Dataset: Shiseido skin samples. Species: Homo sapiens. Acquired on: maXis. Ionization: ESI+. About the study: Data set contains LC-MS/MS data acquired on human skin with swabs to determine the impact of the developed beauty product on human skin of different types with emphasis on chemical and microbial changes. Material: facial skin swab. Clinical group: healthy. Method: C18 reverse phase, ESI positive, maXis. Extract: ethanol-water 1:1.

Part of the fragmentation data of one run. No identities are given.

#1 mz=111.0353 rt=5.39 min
ProductMz: 79.0178; 87.0031; 88.0245; 97.0259; 99.0137; 100.0629
abundance: 100.0; 58.3; 98.5; 46.6; 50.5; 10.7

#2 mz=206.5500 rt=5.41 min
ProductMz: 105.0327; 106.0359; 160.9897; 161.0120; 170.9591; 181.0075; 188.9706; 190.9638
abundance: 100.0; 11.1; 7.6; 6.3; 6.6; 8.1; 15.6; 9.5

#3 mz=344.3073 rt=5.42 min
ProductMz: 107.0803; 109.0991; 173.0255; 240.8972; 243.9345; 271.1284; 290.1410; 297.9194; 308.3047; 325.2761
abundance: 52.6; 79.3; 49.1; 57.7; 77.5; 81.0; 53.4; 80.2; 54.3; 100.0

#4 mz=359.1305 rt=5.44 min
ProductMz: 136.9250; 172.9437; 190.9492; 208.9877; 299.9055; 305.1055; 323.1220; 328.8897; 341.1285; 342.1287
abundance: 19.0; 16.0; 38.1; 11.1; 10.5; 19.4; 28.6; 11.5; 100.0; 21.7

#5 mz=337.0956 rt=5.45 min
ProductMz: 151.0992; 203.0610; 213.1118; 261.0929; 275.1411; 330.0275; 330.9094; 331.1252
abundance: 85.7; 67.3; 76.5; 70.4; 73.5; 100.0; 80.6; 77.5

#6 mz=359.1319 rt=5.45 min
ProductMz: 172.9433; 190.9555; 208.9633; 228.9045; 275.0468; 305.1107; 323.1342; 341.1267; 342.1346; 355.9564
abundance: 14.9; 46.4; 20.5; 10.2; 11.2; 19.8; 14.6; 100.0; 17.3; 10.4

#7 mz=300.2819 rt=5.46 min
ProductMz: 100.0821; 107.0843; 123.1198; 183.1689; 211.1948; 282.2790; 283.2849; 298.2354
abundance: 4.2; 4.7; 9.1; 4.2; 4.7; 100.0; 16.4; 4.2

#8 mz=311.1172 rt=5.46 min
ProductMz: 149.1309; 224.1025; 238.8791; 249.1284; 272.8996; 291.8893; 294.2082; 299.0867; 299.8975; 304.8260
abundance: 26.8; 61.1; 71.3; 87.0; 100.0; 37.0; 68.5; 98.1; 90.7; 57.4

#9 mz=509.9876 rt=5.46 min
ProductMz: 185.0732; 185.1353; 187.0783; 232.0789; 250.9176; 304.0876; 415.8235; 419.0466; 498.4965; 507.4942
abundance: 36.9; 42.4; 47.9; 49.8; 54.8; 43.8; 41.0; 46.5; 57.1; 100.0

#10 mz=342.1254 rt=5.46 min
ProductMz: 172.9406; 190.9530; 208.9918; 227.1806; 228.9024; 265.1531; 296.8849; 324.1568; 325.1309; 340.2881
abundance: 39.8; 100.0; 31.2; 23.6; 26.1; 23.6; 42.9; 22.4; 25.6; 20.5

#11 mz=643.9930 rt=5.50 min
ProductMz: 89.0578; 102.0682; 147.1039; 177.1070; 196.0880; 242.0319; 340.8130; 432.9094; 509.8809; 535.7863
abundance: 59.3; 100.0; 63.2; 48.3; 58.4; 44.5; 60.3; 51.2; 59.3; 63.6

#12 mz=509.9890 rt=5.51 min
ProductMz: 133.0839; 161.1117; 216.9523; 264.8552; 355.1375; 489.9176; 498.4995; 499.4976; 507.4976; 507.9866
abundance: 32.8; 15.9; 16.0; 17.7; 16.2; 17.1; 23.9; 17.3; 100.0; 16.9

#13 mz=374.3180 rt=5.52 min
ProductMz: 249.0973; 255.2301; 256.2360; 257.2353; 285.0131; 287.1232; 317.2094; 354.9888; 356.2089; 359.2529
abundance: 7.8; 100.0; 15.5; 13.6; 7.9; 10.3; 10.4; 14.5; 10.2; 8.8

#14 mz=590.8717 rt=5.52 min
ProductMz: 87.0428; 89.0565; 103.0731; 117.0905; 133.0868; 147.1008; 169.1198; 546.9109; 555.9372; 564.8027
abundance: 60.3; 100.0; 71.4; 70.1; 80.8; 50.4; 59.8; 50.9; 60.3; 56.9

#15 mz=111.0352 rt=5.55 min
ProductMz: 74.9764; 90.8689
abundance: 100.0; 26.5

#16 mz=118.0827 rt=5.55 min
ProductMz: 100.0225; 118.0859
abundance: 13.0; 100.0

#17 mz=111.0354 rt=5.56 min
ProductMz: 87.0053; 88.0187; 91.0249; 96.0064; 97.0282; 99.0106; 99.9264; 100.0094; 100.0360; 102.0338
abundance: 23.6; 100.0; 30.7; 22.5; 42.9; 31.2; 8.9; 28.4; 24.5; 17.4

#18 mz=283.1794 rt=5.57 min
ProductMz: 111.0825; 151.1136; 185.0504; 201.9209; 220.9277; 239.0611; 243.9120; 246.9070; 254.0849; 281.2810
abundance: 75.6; 69.7; 63.0; 59.7; 70.6; 100.0; 99.2; 82.3; 45.4; 54.6

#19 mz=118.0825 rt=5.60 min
ProductMz: 116.0020
abundance: 100.0

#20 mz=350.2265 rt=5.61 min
ProductMz: 140.0369; 142.0332
abundance: 100.0; 7.6

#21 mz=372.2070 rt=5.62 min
ProductMz: 162.0208; 164.0121; 256.2335; 268.2682; 269.2724; 284.7437; 303.1206; 312.2632; 355.1595; 360.0527
abundance: 100.0; 15.1; 25.9; 50.1; 24.0; 15.5; 15.1; 18.4; 22.8; 24.9

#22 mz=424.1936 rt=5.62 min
ProductMz: 175.1143; 211.9865; 302.1725; 305.1904; 371.1337; 388.1807; 397.9955; 406.1930; 407.1924; 407.3488
abundance: 6.1; 6.8; 6.0; 6.0; 6.3; 26.8; 7.9; 100.0; 34.6; 6.8

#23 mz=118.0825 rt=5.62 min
ProductMz: 100.0204
abundance: 100.0

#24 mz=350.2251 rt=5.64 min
ProductMz: 140.0363; 142.0331
abundance: 100.0; 9.9

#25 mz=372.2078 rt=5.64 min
ProductMz: 162.0199; 169.0430; 201.0417; 258.2742; 258.9581; 268.2643; 309.9843; 316.9365; 331.2099; 346.9019
abundance: 100.0; 16.3; 8.0; 14.0; 12.2; 19.6; 17.6; 8.9; 10.2; 13.3

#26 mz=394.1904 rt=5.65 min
ProductMz: 186.0416; 241.0760; 288.1397; 301.8289; 308.9066; 316.8929; 363.2002; 368.8906; 392.2099; 394.1960
abundance: 18.0; 21.6; 16.2; 19.5; 17.7; 35.1; 16.8; 17.1; 24.3; 100.0

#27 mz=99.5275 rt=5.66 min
ProductMz: 79.0173; 90.5252; 97.0242; 99.5298
abundance: 37.5; 42.2; 40.9; 100.0

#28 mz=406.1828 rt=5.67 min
ProductMz: 230.1160; 237.9943; 287.1812; 343.8257; 350.8889; 363.2627; 370.8797; 388.1801; 395.9702; 400.0315
abundance: 34.9; 36.3; 31.4; 41.6; 46.9; 31.8; 49.6; 100.0; 32.3; 40.3

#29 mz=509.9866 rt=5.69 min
ProductMz: 109.0627; 118.0648; 247.9345; 271.9931; 274.9649; 383.2419; 459.9455; 497.8147; 498.5030; 507.5092
abundance: 29.2; 24.3; 26.3; 30.2; 25.3; 24.8; 32.7; 24.0; 47.6; 100.0

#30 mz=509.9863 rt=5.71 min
ProductMz: 85.0619; 231.0766; 237.1897; 283.1706; 306.9675; 356.0313; 377.2292; 422.4486; 498.4853; 507.4970
abundance: 31.4; 26.4; 38.3; 25.5; 29.1; 31.2; 27.0; 34.1; 66.5; 100.0

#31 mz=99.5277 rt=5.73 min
ProductMz: 80.9921; 88.5336; 90.5236; 97.0311; 99.5312
abundance: 13.9; 14.5; 36.4; 17.2; 100.0

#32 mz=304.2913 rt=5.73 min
ProductMz: 91.0521; 123.1270; 137.1284; 190.1751; 212.2351; 261.1140; 299.9013
abundance: 83.8; 41.1; 23.4; 5.7; 100.0; 19.3; 21.2

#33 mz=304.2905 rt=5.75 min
ProductMz: 91.0525; 200.9249; 212.2368; 228.1276; 231.1723; 244.1305; 245.1519; 284.0668; 285.2873; 300.9704
abundance: 61.6; 18.7; 100.0; 42.9; 30.3; 22.1; 19.4; 34.0; 32.3; 35.7

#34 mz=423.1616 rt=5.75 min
ProductMz: 222.9780; 270.0709; 351.1262; 352.1318; 369.1370; 370.1381; 387.1412; 405.1577; 405.3110; 406.1625
abundance: 22.1; 12.8; 17.0; 14.2; 19.4; 12.7; 14.5; 100.0; 13.5; 29.8

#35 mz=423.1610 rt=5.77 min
ProductMz: 222.9716; 277.0053; 351.1285; 369.1372; 381.0065; 387.1495; 405.1607; 406.1650
abundance: 7.3; 8.4; 7.2; 5.7; 4.1; 23.8; 100.0; 19.4

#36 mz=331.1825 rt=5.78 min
ProductMz: 79.0205; 171.0094; 250.2603; 253.2087; 295.1670; 300.9075; 311.2847; 312.8630; 313.1797; 313.2696
abundance: 28.8; 23.8; 23.1; 30.6; 26.0; 24.2; 26.0; 29.5; 100.0; 33.1

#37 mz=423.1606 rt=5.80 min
ProductMz: 240.9910; 351.1225; 356.1607; 369.1377; 387.1522; 388.1514; 396.1668; 405.1594; 406.1675; 407.1557
abundance: 8.6; 17.5; 7.8; 19.2; 21.3; 8.2; 5.7; 100.0; 19.2; 19.5

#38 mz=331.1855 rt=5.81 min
ProductMz: 91.0616; 101.0661; 221.0302; 223.1227; 223.1642; 253.2159; 256.1751; 294.8777; 313.1800; 331.1903
abundance: 12.6; 15.7; 12.3; 22.7; 13.7; 49.9; 11.4; 12.8; 21.7; 100.0

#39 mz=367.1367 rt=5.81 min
ProductMz: 201.0343; 219.0478; 243.1617; 259.1573; 261.1705; 263.8789; 277.1678; 287.1946; 305.1985; 325.1469
abundance: 51.9; 40.4; 54.6; 75.2; 74.8; 54.2; 64.7; 100.0; 73.4; 51.4

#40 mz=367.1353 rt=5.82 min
ProductMz: 259.1592; 261.1829; 269.1749; 279.1804; 287.1870; 297.1252; 306.2086; 323.2120; 324.2245; 349.1360
abundance: 33.4; 36.1; 34.8; 50.7; 100.0; 33.4; 51.0; 57.6; 34.1; 34.4

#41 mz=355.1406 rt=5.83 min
ProductMz: 142.9366; 190.9570; 245.2303; 309.1785; 315.1723; 327.1778; 332.1873; 335.1691; 339.1677; 353.2632
abundance: 94.9; 52.9; 100.0; 50.7; 57.3; 61.0; 49.3; 53.7; 53.7; 49.3

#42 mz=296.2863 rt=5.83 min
ProductMz: 102.0609; 165.0392; 212.9178; 224.8743; 255.1266; 266.9514; 293.9125
abundance: 85.6; 61.5; 49.4; 92.8; 71.1; 100.0; 55.4

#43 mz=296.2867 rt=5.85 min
ProductMz: 95.0834; 222.8689; 244.9701; 258.9156; 278.2251; 279.2319; 294.2104
abundance: 57.0; 48.2; 71.9; 100.0; 90.4; 58.8; 50.9

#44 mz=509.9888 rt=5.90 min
ProductMz: 89.0609; 119.0832; 311.9207; 337.2907; 339.9685; 365.2372; 439.9930; 502.0913; 507.5019; 508.0248
abundance: 32.7; 29.4; 33.7; 40.3; 29.7; 32.0; 29.7; 34.0; 100.0; 35.6

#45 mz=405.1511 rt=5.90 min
ProductMz: 184.0701; 270.2455; 301.0979; 351.1286; 352.1375; 370.1381; 387.1459; 388.1541; 389.1703; 405.1553
abundance: 25.3; 23.7; 24.7; 58.5; 28.7; 40.2; 30.1; 25.8; 28.7; 100.0

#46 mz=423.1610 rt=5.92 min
ProductMz: 133.0658; 348.0312; 351.1264; 387.1595; 388.1464; 405.1624; 405.4330; 406.1821; 406.2208; 409.8317
abundance: 24.8; 16.8; 28.1; 36.9; 16.3; 100.0; 14.0; 14.6; 14.9; 14.3

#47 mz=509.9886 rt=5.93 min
ProductMz: 89.0562; 183.0952; 233.1255; 321.8152; 401.7189; 405.1716; 451.5153; 498.4924; 507.4976; 508.0186
abundance: 21.7; 23.6; 20.8; 23.0; 23.4; 23.0; 24.1; 100.0; 70.7; 19.5

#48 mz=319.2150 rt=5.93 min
ProductMz: 106.0759; 163.1121; 192.0915; 230.9225; 233.9286; 242.9812; 272.8501; 317.1521; 317.2940; 317.3145
abundance: 82.0; 90.9; 92.8; 63.1; 80.2; 62.1; 66.7; 100.0; 78.3; 73.9

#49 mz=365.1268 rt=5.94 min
ProductMz: 95.0775; 117.0498; 135.0658; 211.2034; 251.1894; 306.9529; 327.2654; 345.2589; 349.1804; 353.1561
abundance: 35.5; 54.6; 100.0; 43.4; 31.9; 32.7; 31.9; 55.4; 39.5; 34.3

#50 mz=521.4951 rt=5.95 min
ProductMz: 87.0420; 89.0596; 184.0724; 220.0199; 338.2649; 386.4721; 498.4884; 507.4995; 510.8240; 516.5037
abundance: 35.6; 38.1; 58.3; 39.6; 35.6; 52.2; 53.8; 100.0; 40.8; 71.0

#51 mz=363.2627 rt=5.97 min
ProductMz: 95.0853; 117.0543; 135.0651; 135.0981; 154.0781; 327.2509; 334.4022; 345.2676; 346.2601; 361.2754
abundance: 36.7; 100.0; 40.2; 21.8; 29.8; 41.5; 24.5; 45.5; 27.1; 27.1

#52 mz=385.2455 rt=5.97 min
ProductMz: 160.1243; 179.0401; 206.1051; 227.0868; 237.0430; 277.0174; 308.9225; 320.8943; 367.1431; 383.2392
abundance: 70.1; 50.4; 68.7; 70.8; 57.8; 100.0; 57.8; 68.7; 45.6; 64.7

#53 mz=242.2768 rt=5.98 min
ProductMz: 111.1107; 188.9711; 194.1362; 200.0168; 240.1773
abundance: 25.7; 58.4; 100.0; 76.2; 55.4

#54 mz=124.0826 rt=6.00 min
ProductMz: 88.0234; 105.0013; 107.0007; 107.0587; 124.0840
abundance: 34.6; 17.4; 22.6; 30.0; 100.0

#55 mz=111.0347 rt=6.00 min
ProductMz: 91.0222; 94.0223; 99.9483
abundance: 100.0; 24.7; 66.0

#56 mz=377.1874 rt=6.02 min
ProductMz: 171.0358; 226.2111; 227.2022; 265.8620; 281.9001; 297.2406; 297.3304; 298.2438; 335.0581; 359.8230
abundance: 5.5; 10.8; 5.2; 6.9; 5.3; 100.0; 12.8; 7.2; 6.7; 5.9

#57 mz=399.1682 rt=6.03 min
ProductMz: 203.9144; 266.0765; 286.0303; 296.2934; 297.2339; 297.2991; 320.0598; 356.8936; 381.3263; 397.2533
abundance: 21.9; 16.0; 20.7; 100.0; 17.5; 39.9; 21.7; 17.0; 15.6; 16.7

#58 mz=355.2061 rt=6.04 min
ProductMz: 89.0619; 107.0685; 107.1001; 143.0113; 270.1523; 275.2584; 288.9232; 305.0956; 335.2414; 353.1786
abundance: 31.0; 100.0; 15.3; 16.6; 17.3; 22.0; 35.1; 14.2; 15.6; 14.2

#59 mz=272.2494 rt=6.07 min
ProductMz: 95.0805; 155.0286; 237.0774; 238.9199; 253.0975; 253.2097; 255.1320; 255.2320; 256.2363; 270.3108
abundance: 42.8; 22.9; 34.8; 45.1; 69.7; 28.0; 41.1; 100.0; 41.1; 81.7

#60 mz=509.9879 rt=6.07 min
ProductMz: 134.9957; 201.1608; 226.1657; 365.1426; 493.7175; 498.4922; 498.8408; 507.4999; 508.0161; 508.0573
abundance: 33.9; 32.6; 37.5; 33.5; 30.6; 80.6; 32.6; 100.0; 56.9; 36.8

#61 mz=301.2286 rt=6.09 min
ProductMz: 122.1078; 135.1152; 149.1376; 191.1557; 191.1762; 209.1901; 210.1891; 234.0855; 257.0948; 299.3487
abundance: 19.3; 34.1; 20.5; 16.4; 56.8; 100.0; 20.5; 19.8; 18.9; 17.5

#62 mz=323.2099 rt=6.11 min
ProductMz: 212.8557; 225.1853; 229.0976; 275.9010; 278.9289; 280.0497; 321.2571
abundance: 77.3; 81.5; 78.4; 24.7; 94.9; 83.5; 100.0

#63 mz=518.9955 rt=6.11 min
ProductMz: 101.0723; 150.9664; 203.1445; 310.9237; 328.8958; 395.4857; 475.2216; 498.4961; 507.5001; 508.0022
abundance: 27.7; 20.4; 23.8; 24.0; 20.2; 26.2; 22.7; 35.2; 100.0; 36.7

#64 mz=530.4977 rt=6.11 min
ProductMz: 281.8935; 293.8484; 298.0910; 333.1616; 412.7838; 462.7745; 469.3233; 483.3407; 498.4993; 507.4925
abundance: 56.8; 48.5; 58.7; 51.5; 45.1; 53.4; 54.8; 48.5; 76.2; 100.0

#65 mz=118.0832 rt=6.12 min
ProductMz: 118.0859; 118.1521; 118.1901
abundance: 100.0; 3.3; 2.9

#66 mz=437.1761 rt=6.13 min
ProductMz: 225.1553; 243.1631; 331.2127; 341.2627; 365.1426; 375.2395; 401.1613; 402.1736; 419.1772; 420.1835
abundance: 11.8; 12.6; 12.8; 13.7; 16.7; 15.2; 18.4; 11.8; 100.0; 14.3

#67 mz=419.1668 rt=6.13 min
ProductMz: 105.0316; 222.9754; 277.0073; 341.2656; 342.2682; 365.1544; 370.1837; 401.1692; 402.1731; 419.1729
abundance: 7.4; 7.6; 10.5; 100.0; 16.4; 8.3; 6.6; 12.3; 13.2; 75.8

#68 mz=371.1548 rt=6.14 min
ProductMz: 107.0822; 237.2172; 241.1355; 241.9081; 268.2628; 299.0809; 311.2657; 331.2104; 339.2004; 352.3192
abundance: 48.7; 48.7; 75.6; 52.1; 55.6; 46.1; 50.4; 65.2; 100.0; 55.6

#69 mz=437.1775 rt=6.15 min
ProductMz: 261.1682; 287.1817; 331.2082; 365.1442; 383.1618; 384.1614; 401.1652; 419.1780; 420.1772; 421.1729
abundance: 10.7; 10.3; 11.1; 21.9; 14.3; 7.8; 29.9; 100.0; 17.5; 12.7

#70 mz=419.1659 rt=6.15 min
ProductMz: 80.9463; 222.9529; 239.2403; 309.8913; 341.2703; 365.1446; 383.1569; 385.2998; 401.1665; 403.1500
abundance: 12.7; 9.9; 10.7; 10.6; 100.0; 20.6; 18.6; 13.8; 14.8; 10.4

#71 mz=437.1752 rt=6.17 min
ProductMz: 111.0433; 242.8978; 261.1769; 366.1493; 383.1697; 401.1711; 402.1729; 419.1777; 420.1818; 421.1732
abundance: 6.1; 6.6; 6.1; 9.2; 14.0; 18.8; 6.0; 100.0; 18.7; 15.9

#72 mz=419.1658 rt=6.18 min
ProductMz: 177.1257; 258.9955; 277.0143; 278.0124; 341.2671; 365.1488; 383.1618; 401.1680; 403.2007; 408.1651
abundance: 32.1; 40.5; 32.1; 35.7; 70.7; 57.2; 100.0; 97.1; 32.8; 44.7

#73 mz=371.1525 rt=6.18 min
ProductMz: 190.9537; 194.9717; 208.9547; 241.0682; 270.9219; 289.1680; 314.1692; 327.1244; 333.1494; 351.1368
abundance: 100.0; 53.6; 44.7; 41.3; 49.2; 54.2; 45.8; 39.1; 41.3; 46.4

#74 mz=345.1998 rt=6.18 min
ProductMz: 91.0455; 108.0484; 175.0970; 270.0385; 312.1859; 327.1874; 327.2728; 328.2065; 329.2010; 343.1690
abundance: 28.0; 32.2; 22.5; 20.8; 26.6; 100.0; 27.0; 28.4; 27.7; 24.2

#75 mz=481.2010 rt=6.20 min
ProductMz: 117.0934; 243.1624; 261.1813; 270.1997; 331.2184; 350.2285; 375.2379; 376.2458; 401.2567; 419.2696
abundance: 24.8; 62.6; 41.8; 25.3; 74.8; 38.6; 60.9; 27.7; 58.9; 100.0

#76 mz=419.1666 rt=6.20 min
ProductMz: 107.0833; 277.0012; 308.2021; 330.8910; 341.2555; 341.2776; 383.1500; 384.7493; 401.1677; 413.1788
abundance: 57.0; 100.0; 58.8; 59.4; 92.3; 57.7; 91.8; 60.0; 98.8; 56.5

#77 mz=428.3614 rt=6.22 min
ProductMz: 309.2783; 310.2821
abundance: 100.0; 20.3

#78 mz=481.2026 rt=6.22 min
ProductMz: 223.1403; 241.1455; 243.1685; 283.8912; 313.2008; 375.2368; 385.8403; 401.2572; 419.2737; 435.8320
abundance: 53.7; 51.9; 51.9; 35.9; 50.5; 54.0; 38.7; 100.0; 55.0; 36.2

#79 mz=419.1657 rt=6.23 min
ProductMz: 226.9106; 258.9878; 259.1994; 300.9228; 325.8280; 329.0742; 365.1455; 399.2882; 401.1754; 402.1703
abundance: 46.4; 45.2; 48.2; 52.4; 51.2; 50.6; 46.4; 45.2; 54.2; 100.0

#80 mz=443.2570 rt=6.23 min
ProductMz: 89.0586; 227.1949; 234.8574; 363.3088; 364.3126; 383.1524; 401.1667; 419.1871; 437.1949; 438.0275
abundance: 24.8; 27.5; 25.0; 100.0; 22.2; 30.2; 38.7; 26.1; 26.1; 25.0

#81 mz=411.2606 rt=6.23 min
ProductMz: 154.9265; 171.9644; 175.0022; 230.8965; 249.0830; 264.2401; 276.2487; 297.1798; 350.1950; 369.1604
abundance: 88.6; 75.3; 70.5; 100.0; 95.2; 72.4; 97.1; 75.3; 83.8; 78.1

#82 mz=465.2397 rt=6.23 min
ProductMz: 188.0980; 224.9657; 291.9016; 299.9026; 309.1678; 376.2150; 385.2933; 386.2960; 417.1248; 437.8534
abundance: 13.7; 12.9; 20.8; 12.0; 12.5; 12.5; 100.0; 38.4; 13.5; 11.8

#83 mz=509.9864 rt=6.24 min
ProductMz: 215.1318; 279.2397; 363.9993; 364.1530; 387.0479; 428.4342; 429.3156; 430.3280; 432.1749; 498.4950
abundance: 31.0; 32.3; 35.7; 30.5; 30.5; 31.0; 100.0; 50.4; 31.3; 63.3

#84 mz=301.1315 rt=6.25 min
ProductMz: 82.0673; 197.1138; 212.1340; 239.2322; 264.0085; 282.9123; 283.1250; 283.1729; 288.0915; 295.1360
abundance: 75.2; 57.3; 90.6; 66.7; 58.1; 80.4; 48.7; 68.4; 100.0; 52.1

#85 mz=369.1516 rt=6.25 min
ProductMz: 172.9397; 173.1134; 190.9510; 208.9648; 269.9033; 275.1063; 327.1947; 330.3848; 333.1436; 367.3233
abundance: 99.1; 98.1; 100.0; 99.1; 79.1; 80.0; 79.1; 91.4; 82.9; 81.0

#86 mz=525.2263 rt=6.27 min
ProductMz: 261.1742; 269.1760; 287.1910; 313.2019; 328.7152; 349.9104; 384.1623; 445.2818; 446.2906; 507.9895
abundance: 28.1; 31.7; 28.6; 16.5; 17.9; 19.4; 16.5; 100.0; 19.9; 22.7

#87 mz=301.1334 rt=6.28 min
ProductMz: 178.0768; 224.1506; 239.1299; 267.0027; 272.8855; 274.0698; 276.1526; 293.1631; 298.9211
abundance: 93.1; 56.6; 100.0; 80.6; 57.4; 83.7; 51.9; 31.8; 45.7

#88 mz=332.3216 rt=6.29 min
ProductMz: 91.0530; 93.0621; 117.0703; 223.2006; 240.2724; 255.1242; 274.8839; 292.1893; 312.1495; 330.3208
abundance: 100.0; 33.2; 35.7; 23.9; 67.8; 27.7; 15.2; 48.5; 24.2; 36.0

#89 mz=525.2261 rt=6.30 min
ProductMz: 127.1059; 207.0547; 227.2000; 233.0659; 277.1424; 357.2278; 401.2603; 419.2783; 445.2774; 509.3637
abundance: 26.9; 24.8; 100.0; 29.2; 24.1; 34.1; 31.5; 26.4; 41.8; 88.6

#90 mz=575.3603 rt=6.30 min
ProductMz: 131.0701; 133.0825; 179.0649; 228.2020; 322.8800; 437.8585; 540.5168; 573.3541; 573.4061; 573.4857
abundance: 41.4; 86.2; 47.7; 46.4; 39.7; 64.9; 39.3; 100.0; 41.4; 45.6

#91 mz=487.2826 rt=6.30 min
ProductMz: 89.0597; 239.1761; 252.9469; 302.2739; 311.9084; 329.4021; 360.8365; 365.1961; 407.3322; 429.2242
abundance: 56.3; 53.9; 52.1; 76.1; 52.7; 54.5; 53.3; 57.5; 100.0; 58.1

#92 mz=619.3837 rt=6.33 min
ProductMz: 121.1030; 228.9090; 311.9460; 336.9482; 389.8411; 477.9894; 499.3603; 500.3659; 540.0187; 556.6439
abundance: 65.1; 100.0; 77.5; 57.4; 63.2; 59.3; 92.9; 65.1; 62.7; 63.6

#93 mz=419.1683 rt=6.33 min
ProductMz: 137.0595; 161.0942; 227.1895; 228.1991; 270.8784; 351.1785; 365.1454; 370.8792; 401.1691; 402.1635
abundance: 30.3; 32.4; 23.9; 28.8; 24.5; 25.5; 100.0; 37.0; 93.6; 43.0

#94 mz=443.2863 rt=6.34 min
ProductMz: 149.0119; 157.9970; 257.0093; 293.1334; 324.1952; 357.1733; 401.1681; 421.1771; 435.8126; 441.2532
abundance: 69.2; 57.4; 65.7; 58.6; 100.0; 62.7; 68.0; 60.3; 50.3; 52.0

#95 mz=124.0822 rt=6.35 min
ProductMz: 83.0598; 124.0850
abundance: 31.5; 100.0

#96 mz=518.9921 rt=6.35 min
ProductMz: 109.0638; 178.1029; 225.1106; 325.0503; 498.4973; 507.4972; 507.9908; 510.5070; 517.3745; 518.9952
abundance: 35.1; 31.2; 36.1; 33.7; 55.4; 100.0; 29.9; 31.2; 70.7; 34.8

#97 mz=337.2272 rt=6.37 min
ProductMz: 157.0957; 193.0694; 205.1519; 263.8778; 310.9096; 318.2393; 320.1693; 321.2206; 335.1711; 335.2474
abundance: 74.3; 87.6; 97.9; 94.8; 59.8; 62.9; 85.6; 65.0; 76.3; 100.0

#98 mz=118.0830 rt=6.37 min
ProductMz: 100.0224; 112.8727; 118.0849
abundance: 23.0; 5.2; 100.0

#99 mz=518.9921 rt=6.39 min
ProductMz: 280.1487; 317.2476; 404.4811; 453.9473; 455.9350; 498.4915; 507.4905; 516.5084; 517.3184; 517.3801
abundance: 57.0; 48.4; 53.4; 54.7; 47.5; 54.7; 100.0; 47.1; 63.8; 67.4

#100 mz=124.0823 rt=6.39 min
ProductMz: 107.0856
abundance: 100.0
